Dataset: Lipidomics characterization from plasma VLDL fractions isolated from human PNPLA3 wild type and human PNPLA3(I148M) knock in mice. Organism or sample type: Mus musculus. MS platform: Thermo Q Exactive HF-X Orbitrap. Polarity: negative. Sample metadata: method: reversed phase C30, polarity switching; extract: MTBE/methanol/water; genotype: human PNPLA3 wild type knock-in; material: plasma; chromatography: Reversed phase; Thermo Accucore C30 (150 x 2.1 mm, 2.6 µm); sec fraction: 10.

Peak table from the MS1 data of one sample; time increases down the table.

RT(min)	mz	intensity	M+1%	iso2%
18.03	266.9106	1.1e5	-	-
18.03	439.8893	1.1e5	-	-
18.03	482.9576	1.0e5	-	-
18.03	731.6228	9.9e4	-	-
18.03	262.9896	7.7e4	-	-
18.03	273.1205	7.7e4	-	-
18.03	301.5252	7.2e4	-	-
18.03	719.5882	6.8e4	-	-
18.04	344.0909	7.5e4	-	-
18.04	472.9362	6.4e4	-	-
18.06	525.4903	1.1e5	-	-
18.06	304.9144	9.0e4	-	-
18.06	208.0494	6.0e4	-	-
18.07	482.4666	1.1e5	-	-
18.07	413.0908	8.4e4	-	-
18.07	525.4707	7.0e4	-	-
18.07	667.6238	6.4e4	-	-
18.09	642.8076	5.2e4	-	-
18.10	356.9013	1.6e5	-	-
18.10	229.1083	7.7e4	-	-
18.10	512.4775	7.1e4	-	-
18.12	224.9464	1.3e5	-	-
18.12	248.8271	1.0e5	-	-
18.12	231.0485	9.4e4	-	-
18.13	652.8291	1.0e5	-	-
18.13	362.9415	1.0e5	-	-
18.13	315.0820	8.4e4	-	-
18.13	602.8543	7.4e4	-	-
18.13	552.9426	7.3e4	-	-
18.15	656.8230	1.4e5	-	-
18.15	414.1249	1.1e5	-	-
18.15	357.1167	9.0e4	-	-
18.16	262.1238	5.9e4	-	-
18.18	610.8435	5.6e4	-	-
18.19	582.9095	8.0e4	-	-
18.21	582.8827	7.8e4	-	-
18.21	569.5151	7.6e4	-	-
18.21	262.9893	7.4e4	-	-
18.22	838.9487	1.4e5	-	-
18.22	273.1206	8.7e4	-	-
18.24	525.4904	1.0e5	-	-
18.24	349.8755	8.3e4	-	-
18.24	385.9393	7.6e4	-	-
18.24	524.5135	6.7e4	-	-
18.28	248.8301	8.5e4	-	-
18.28	550.9454	7.7e4	-	-
18.28	208.0496	5.9e4	-	-
18.28	346.9976	5.2e4	-	-
18.30	457.1668	5.8e4	-	-
18.30	500.9067	5.6e4	-	-
18.31	248.9372	1.7e5	-	-
18.31	656.8230	8.2e4	-	-
18.33	372.1272	7.7e4	-	-
18.33	538.5293	6.6e4	-	-
18.33	301.5264	6.2e4	-	-
18.33	411.3848	5.6e4	-	-
18.34	247.9828	8.3e4	-	-
18.34	231.0486	7.7e4	-	-
18.35	840.9459	1.0e5	-	-
18.35	536.9294	1.0e5	-	-
18.35	652.8294	8.7e4	-	-
18.35	525.4705	8.6e4	-	-
18.37	399.9601	9.6e4	-	-
18.37	793.6295	8.2e4	-	-
18.37	400.1087	7.3e4	-	-
18.37	467.9483	6.7e4	-	-
18.38	228.9054	1.6e5	-	-
18.38	249.0094	1.6e5	-	-
18.38	229.9375	6.1e4	-	-
18.38	428.9636	5.4e4	-	-
18.40	743.5957	9.6e4	-	-
18.40	249.1187	8.8e4	-	-
18.40	245.9891	8.2e4	-	-
18.41	247.7950	7.6e4	-	-
18.41	667.6242	7.1e4	-	-
18.41	246.1211	6.6e4	-	-
18.41	468.4508	6.0e4	-	-
18.43	496.4829	1.1e5	-	-
18.43	425.4006	8.8e4	-	-
18.43	257.1256	6.4e4	-	-
18.44	540.8582	1.2e5	-	-
18.44	396.8917	6.7e4	-	-
18.46	538.9266	1.1e5	-	-
18.46	709.6470	8.6e4	-	-
18.46	219.0984	8.2e4	-	-
18.46	1029.8709	8.1e4	-	-
18.46	512.4774	7.4e4	-	-
18.46	992.9074	7.0e4	-	-
18.46	208.0497	6.3e4	-	-
18.47	315.0820	8.3e4	-	-
18.47	582.9090	7.5e4	-	-
18.47	428.1019	6.6e4	-	-
18.49	371.9015	1.6e5	-	-
18.49	367.9072	1.6e5	-	-
18.49	1079.8589	1.5e5	88	-
18.49	250.1602	1.1e5	-	-
18.49	362.9415	1.1e5	-	-
18.49	285.9091	1.0e5	-	-
18.49	471.9436	8.0e4	-	-
18.50	248.9451	2.4e5	-	-
